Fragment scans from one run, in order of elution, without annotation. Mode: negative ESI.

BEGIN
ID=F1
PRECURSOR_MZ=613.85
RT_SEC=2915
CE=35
m/z	RA
596.38	9999
541.04	5209
525.49	4333
567.67	4099
595.11	3901
582.59	2724
567.07	2719
546.01	2427
445.47	2374
552.47	1905
428.23	1714
604.07	1501
285.17	1055
597.94	850
585.11	803
570.72	794
424.91	781
459.74	781
241.30	779
549.64	646
453.33	589
END

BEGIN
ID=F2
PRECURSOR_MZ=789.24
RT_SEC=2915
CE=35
m/z	RA
779.81	9999
691.04	8271
701.44	8173
745.45	4438
759.84	3794
736.82	3733
696.87	3205
767.09	2929
702.48	2383
742.45	2335
771.64	2033
772.52	1968
766.26	1811
280.08	1684
731.35	1365
789.55	1257
420.54	893
END

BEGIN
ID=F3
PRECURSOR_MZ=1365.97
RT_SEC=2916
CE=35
m/z	RA
1185.13	9999
END

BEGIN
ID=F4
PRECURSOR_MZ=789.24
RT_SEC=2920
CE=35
m/z	RA
701.61	9999
770.96	6201
742.42	5571
725.11	4384
715.19	4138
702.59	4065
741.06	3913
622.39	3200
669.15	3056
660.80	2988
707.07	2234
655.35	1953
771.68	1741
753.21	1577
757.74	1437
717.01	1406
680.91	1399
750.87	1143
420.19	1001
435.15	944
698.03	912
419.58	884
744.44	828
653.12	740
608.65	682
END

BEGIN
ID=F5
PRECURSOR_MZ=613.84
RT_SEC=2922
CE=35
m/z	RA
596.13	9999
568.06	7392
582.54	5663
590.48	4191
517.06	4160
567.42	3432
592.36	3027
352.23	2998
574.31	2968
425.34	2541
595.03	2069
577.25	1980
394.88	1961
279.34	1676
500.55	1346
570.08	1291
525.92	1245
545.26	1030
570.99	972
358.07	957
513.21	956
251.14	917
566.34	669
END

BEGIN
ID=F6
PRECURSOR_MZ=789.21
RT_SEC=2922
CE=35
m/z	RA
701.27	9999
771.93	8276
426.40	4694
417.23	4272
706.33	2790
724.85	1798
731.49	1349
771.00	1164
719.96	938
752.15	760
715.18	755
269.40	514
742.94	448
END

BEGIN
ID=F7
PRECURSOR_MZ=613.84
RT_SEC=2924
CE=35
m/z	RA
523.90	9999
570.78	5278
605.13	5058
539.54	5053
567.89	4148
566.84	4087
582.30	3459
595.07	3239
596.24	2942
581.36	2710
477.20	2169
597.89	2140
570.00	1975
549.96	1888
411.30	1854
529.60	1348
485.26	1187
577.46	1059
578.78	1019
466.20	994
525.97	890
478.30	885
540.86	857
604.15	846
507.81	743
554.50	613
536.11	506
585.16	505
END

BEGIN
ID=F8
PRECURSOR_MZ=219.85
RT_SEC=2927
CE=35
m/z	RA
201.06	9999
202.10	2030
END

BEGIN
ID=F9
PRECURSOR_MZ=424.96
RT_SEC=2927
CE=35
m/z	RA
407.11	9999
381.05	7719
388.34	6425
379.23	5493
356.65	5371
389.07	4487
329.12	3342
405.91	3342
409.14	3213
273.32	2724
337.01	2641
364.11	2529
415.37	2267
378.35	2213
310.98	2036
361.78	1997
212.94	1766
387.23	1623
324.98	1488
354.35	1463
291.12	1431
353.16	1312
308.86	1230
367.61	1224
188.96	1219
294.36	1137
390.45	1020
355.61	871
345.27	810
341.00	781
381.89	633
404.12	547
277.28	546
221.14	449
END

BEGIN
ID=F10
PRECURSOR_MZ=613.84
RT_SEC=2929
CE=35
m/z	RA
595.49	9999
567.12	8319
568.03	8017
525.34	5209
583.66	4585
585.78	4096
539.84	3852
568.95	3776
467.25	3305
338.79	3025
403.14	2422
431.38	2182
570.20	2081
577.61	1870
495.24	1716
543.78	1551
521.99	1399
576.19	1083
419.08	1081
590.92	870
END

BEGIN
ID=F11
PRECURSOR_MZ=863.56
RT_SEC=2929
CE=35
m/z	RA
845.75	9999
819.94	7851
844.79	6410
578.43	4445
816.98	4155
807.55	3244
836.72	2457
827.11	2340
599.39	2099
281.48	2081
765.44	1883
846.54	1556
818.82	1505
839.94	1416
835.81	1379
284.52	1360
579.31	1330
595.17	1326
607.01	1141
END

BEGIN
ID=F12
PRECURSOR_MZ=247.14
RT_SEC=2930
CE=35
m/z	RA
229.12	9999
203.01	466
210.93	337
END

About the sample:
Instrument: LTQ-FT (Thermo Fisher Scientific)
This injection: blank injection
Study: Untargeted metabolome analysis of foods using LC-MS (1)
